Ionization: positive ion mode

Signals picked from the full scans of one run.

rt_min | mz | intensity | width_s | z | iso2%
7.67 | 236.934 | 5.1e0 | 7 | - | -
7.68 | 135.120 | 2.3e1 | 4 | - | -
7.69 | 752.291 | 9.1e0 | 3 | - | -
7.70 | 100.509 | 1.7e1 | 7 | - | -
7.70 | 145.932 | 1.5e1 | 6 | - | -
7.70 | 239.165 | 4.1e0 | 3 | - | -
7.70 | 105.069 | 1.3e1 | 5 | - | -
7.72 | 121.101 | 6.1e0 | 3 | - | -
7.73 | 114.973 | 1.4e1 | 3 | - | -
7.73 | 158.000 | 1.4e1 | 2 | - | -
7.73 | 414.027 | 5.1e0 | 3 | - | -
7.74 | 241.888 | 1.6e1 | 7 | - | -
7.75 | 156.967 | 1.4e1 | 6 | - | -
7.76 | 142.967 | 5.1e0 | 3 | - | -
7.77 | 100.955 | 3.0e0 | 6 | - | -
7.78 | 100.514 | 1.4e1 | 5 | - | -
7.78 | 149.956 | 7.1e0 | 3 | - | -
7.78 | 100.011 | 6.1e0 | 3 | - | -
7.78 | 144.988 | 3.0e0 | 5 | - | -
7.78 | 146.973 | 3.0e0 | 5 | - | -
7.79 | 115.964 | 2.2e1 | 5 | - | -
7.79 | 141.001 | 9.1e0 | 2 | - | -
7.80 | 427.113 | 5.1e0 | 5 | - | -
7.80 | 183.955 | 3.0e0 | 4 | - | -
7.81 | 113.021 | 9.1e0 | 3 | - | -
7.81 | 111.985 | 2.4e1 | 10 | - | -
7.81 | 111.521 | 1.6e1 | 6 | - | -
7.82 | 182.976 | 2.3e1 | 3 | - | -
7.83 | 114.971 | 1.3e1 | 4 | - | -
7.84 | 102.017 | 1.3e1 | 6 | - | -
7.84 | 112.522 | 8.1e0 | 4 | - | -
7.84 | 126.957 | 8.1e0 | 2 | - | -
7.84 | 155.996 | 3.0e0 | 4 | - | -
7.85 | 147.964 | 5.1e0 | 5 | - | -
7.86 | 185.982 | 4.1e0 | 4 | - | -
7.87 | 141.963 | 4.4e1 | 9 | - | -
7.87 | 159.968 | 1.7e1 | 3 | - | -
7.87 | 100.510 | 1.2e1 | 4 | - | -
7.87 | 113.017 | 9.1e0 | 11 | - | -
7.87 | 112.517 | 6.1e0 | 6 | - | -
7.87 | 142.993 | 5.1e0 | 3 | - | -
7.87 | 594.229 | 5.1e0 | 3 | - | -
7.88 | 100.507 | 2.2e1 | 4 | - | -
7.88 | 241.883 | 1.8e1 | 5 | - | -
7.90 | 531.292 | 3.4e1 | 3 | - | -
7.90 | 100.012 | 4.1e0 | 4 | - | -
7.91 | 158.006 | 2.1e1 | 8 | - | -
7.91 | 282.921 | 4.1e0 | 3 | - | -
7.91 | 146.986 | 3.0e0 | 5 | - | -
7.92 | 156.966 | 1.5e1 | 7 | - | -
7.92 | 607.300 | 1.4e1 | 8 | - | -
7.92 | 201.006 | 7.1e0 | 4 | - | -
7.92 | 102.132 | 3.0e0 | 3 | - | -
7.92 | 139.989 | 1.8e1 | 4 | - | -
7.92 | 299.241 | 1.2e1 | 3 | - | -
7.92 | 127.035 | 3.0e0 | 4 | - | -
7.94 | 154.989 | 2.1e1 | 4 | - | -
7.94 | 117.934 | 9.0e0 | 7 | - | -
7.94 | 309.212 | 4.1e0 | 3 | - | -
7.97 | 550.306 | 2.5e1 | 7 | - | -
7.97 | 117.964 | 1.0e1 | 5 | - | -
7.97 | 147.965 | 5.1e0 | 4 | - | -
7.97 | 112.958 | 1.4e1 | 4 | - | -
7.98 | 126.958 | 7.1e0 | 6 | - | -
7.98 | 102.094 | 3.0e0 | 5 | - | -
7.99 | 684.254 | 7.1e0 | 5 | - | -
7.99 | 142.963 | 4.1e0 | 3 | - | -
8.00 | 182.984 | 1.5e1 | 3 | - | -
8.00 | 112.518 | 9.1e0 | 3 | - | -
8.00 | 109.023 | 3.0e0 | 4 | - | -
8.01 | 110.019 | 3.2e1 | 12 | - | -
8.01 | 301.260 | 2.6e1 | 5 | - | -
8.01 | 639.245 | 1.5e1 | 5 | - | -
8.01 | 531.297 | 1.5e1 | 5 | - | -
8.01 | 602.358 | 1.2e1 | 4 | - | -
8.02 | 154.990 | 1.8e1 | 4 | - | -
8.02 | 557.158 | 9.1e0 | 5 | - | -
8.02 | 303.886 | 8.1e0 | 5 | - | -
8.02 | 137.995 | 6.1e0 | 5 | - | -
8.03 | 111.516 | 1.0e1 | 5 | - | -
8.03 | 169.983 | 1.6e1 | 4 | - | -
8.04 | 160.957 | 6.1e0 | 4 | - | -
8.04 | 636.202 | 4.5e0 | 4 | - | -
8.05 | 101.505 | 7.4e0 | 3 | - | -
8.05 | 127.973 | 5.1e0 | 4 | - | -
8.05 | 100.013 | 4.1e0 | 6 | - | -
8.07 | 111.522 | 1.5e1 | 7 | - | -
8.08 | 236.942 | 1.0e1 | 4 | - | -
8.08 | 117.964 | 1.3e1 | 3 | - | -
8.08 | 149.026 | 1.2e1 | 5 | - | -
8.09 | 149.021 | 9.1e0 | 6 | - | -
8.09 | 143.052 | 4.1e0 | 3 | - | -
8.11 | 101.071 | 4.1e0 | 5 | - | -
8.12 | 169.979 | 2.0e1 | 5 | - | -
8.13 | 112.966 | 1.7e1 | 6 | - | -
8.13 | 113.015 | 1.1e1 | 7 | - | -
8.13 | 144.996 | 3.0e0 | 7 | - | -
8.14 | 258.893 | 1.6e1 | 6 | - | -
8.14 | 303.889 | 1.3e1 | 6 | - | -
8.14 | 127.965 | 4.1e0 | 4 | - | -
